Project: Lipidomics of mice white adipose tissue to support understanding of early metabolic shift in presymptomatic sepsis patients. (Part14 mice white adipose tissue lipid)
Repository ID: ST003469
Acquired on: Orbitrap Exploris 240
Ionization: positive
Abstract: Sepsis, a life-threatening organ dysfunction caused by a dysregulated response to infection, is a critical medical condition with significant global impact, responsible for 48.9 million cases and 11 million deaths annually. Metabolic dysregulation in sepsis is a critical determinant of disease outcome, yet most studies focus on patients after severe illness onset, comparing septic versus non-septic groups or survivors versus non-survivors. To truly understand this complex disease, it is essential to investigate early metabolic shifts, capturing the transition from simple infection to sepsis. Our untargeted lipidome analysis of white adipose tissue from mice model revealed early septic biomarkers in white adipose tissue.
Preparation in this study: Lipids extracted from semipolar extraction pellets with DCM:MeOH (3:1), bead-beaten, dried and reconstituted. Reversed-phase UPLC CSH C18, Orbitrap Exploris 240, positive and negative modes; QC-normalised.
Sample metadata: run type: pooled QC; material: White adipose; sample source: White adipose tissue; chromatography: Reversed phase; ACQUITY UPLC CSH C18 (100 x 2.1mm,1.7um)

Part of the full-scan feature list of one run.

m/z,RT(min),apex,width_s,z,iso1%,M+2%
750.661,14.60,6.7e5,3,-,-,-
760.645,14.62,5.9e6,4,1,57,15
1260.376,14.62,3.4e6,4,1,108,-
765.601,14.62,3.0e6,4,1,44,-
1355.333,14.62,2.6e6,3,-,-,-
781.575,14.62,1.8e6,4,1,42,-
1132.334,14.62,1.7e6,3,1,54,-
816.708,14.62,1.5e6,3,1,68,-
1130.332,14.62,1.3e6,4,1,113,-
1042.244,14.62,1.1e6,4,1,63,35
833.278,14.62,1.1e6,3,1,81,-
764.676,14.62,8.5e5,5,1,57,-
790.690,14.62,7.6e5,3,-,-,-
1234.329,14.62,6.1e5,5,-,-,-
1247.344,14.62,5.7e5,7,-,-,-
734.629,14.63,1.6e6,5,1,49,-
1248.340,14.63,7.9e5,11,1,117,83
1235.328,14.63,7.6e5,3,1,93,74
791.617,14.64,1.6e6,3,1,56,-
1084.345,14.64,1.2e6,3,1,104,98
1221.346,14.64,9.6e5,16,-,-,-
1380.421,14.64,5.8e5,6,1,130,-
786.661,14.65,4.2e6,5,1,54,21
1056.276,14.65,3.9e6,4,1,102,-
636.629,14.65,1.6e6,4,1,60,-
842.724,14.65,1.1e6,3,1,60,-
807.590,14.65,1.1e6,4,1,59,-
658.612,14.65,9.1e5,4,1,58,-
1220.343,14.65,7.6e5,14,-,-,-
832.739,14.65,6.9e5,4,-,-,-
1059.276,14.66,2.6e6,4,1,56,26
666.640,14.66,1.2e6,4,1,29,-
776.676,14.66,9.3e5,5,1,63,-
618.619,14.66,6.7e5,3,-,-,-
1192.265,14.66,5.9e5,7,-,-,-
1470.431,14.67,5.4e6,5,1,126,-
1484.441,14.67,4.3e6,5,1,124,-
1444.639,14.67,3.3e6,4,-,-,-
1463.326,14.67,1.9e6,5,-,-,-
1446.638,14.67,1.8e6,4,-,-,-
1407.362,14.67,1.2e6,3,1,128,108
1428.374,14.67,1.2e6,5,1,139,-
1444.708,14.67,1.2e6,3,-,-,-
1483.422,14.67,1.1e6,4,-,-,-
1446.094,14.67,8.2e5,3,-,-,-
268.978,14.67,8.0e5,4,-,-,-
1432.367,14.67,7.4e5,5,-,-,-
285.010,14.67,6.3e5,3,-,-,-
1427.381,14.67,6.0e5,3,-,-,-
361.108,14.67,5.5e5,3,2,52,-
361.224,14.67,5.5e5,3,-,-,-
688.622,14.67,5.4e5,4,-,-,-
1464.329,14.68,3.4e6,3,1,113,97
1443.218,14.68,3.2e6,4,1,131,-
1442.168,14.68,2.7e6,3,1,122,-
1446.210,14.68,2.2e6,4,-,-,-
1444.096,14.68,1.4e6,4,-,-,-
858.754,14.68,6.4e5,4,-,-,-
846.695,14.69,1.8e6,5,1,53,-
1412.374,14.69,1.7e6,14,1,105,108
1469.426,14.69,7.2e5,5,-,-,-
1417.277,14.70,5.6e6,35,1,99,82
1416.278,14.70,3.5e6,33,-,-,-
1476.340,14.70,1.3e6,16,-,-,-
872.710,14.71,3.9e6,5,1,49,15
1251.334,14.72,5.5e5,5,1,74,38
996.309,14.74,1.6e6,3,-,-,-
1200.410,14.74,1.2e6,4,1,116,-
1000.299,14.74,7.7e5,3,1,42,-
1172.376,14.74,6.7e5,3,1,91,-
812.677,14.74,6.0e5,4,1,57,-
966.263,14.75,3.4e6,4,1,94,86
722.629,14.75,2.4e6,4,1,45,12
997.310,14.75,1.6e6,4,1,92,-
1174.380,14.75,8.1e5,3,-,-,-
743.558,14.75,5.6e5,3,1,35,-
1421.276,14.76,2.0e6,36,-,-,-
1475.339,14.76,2.0e6,35,-,-,-
847.293,14.76,1.1e6,4,-,-,-
848.292,14.76,1.1e6,3,1,47,-
727.585,14.76,1.1e6,4,1,43,-
1064.427,14.76,8.9e5,4,1,105,96
663.533,14.77,3.8e6,4,1,38,14
1272.128,14.77,3.0e6,3,1,88,43
1473.338,14.77,2.2e6,10,-,-,-
607.566,14.77,1.7e6,4,1,42,-
846.293,14.77,1.2e6,3,-,-,-
684.650,14.77,1.0e6,4,1,49,-
341.305,14.77,9.3e5,4,-,-,-
670.634,14.77,6.9e5,4,1,50,-
1477.342,14.77,6.8e5,36,1,58,-
1426.447,14.77,6.6e5,3,1,75,-
1024.307,14.77,6.1e5,8,1,70,-
753.601,14.77,5.8e5,8,1,52,-
1375.379,14.77,5.7e5,5,1,44,-
1423.273,14.77,5.5e5,16,-,-,-
774.661,14.77,5.4e5,3,-,-,-
1309.385,14.78,1.3e6,3,1,103,84
748.645,14.78,1.0e6,8,1,62,-
1308.385,14.78,1.0e6,4,-,-,-
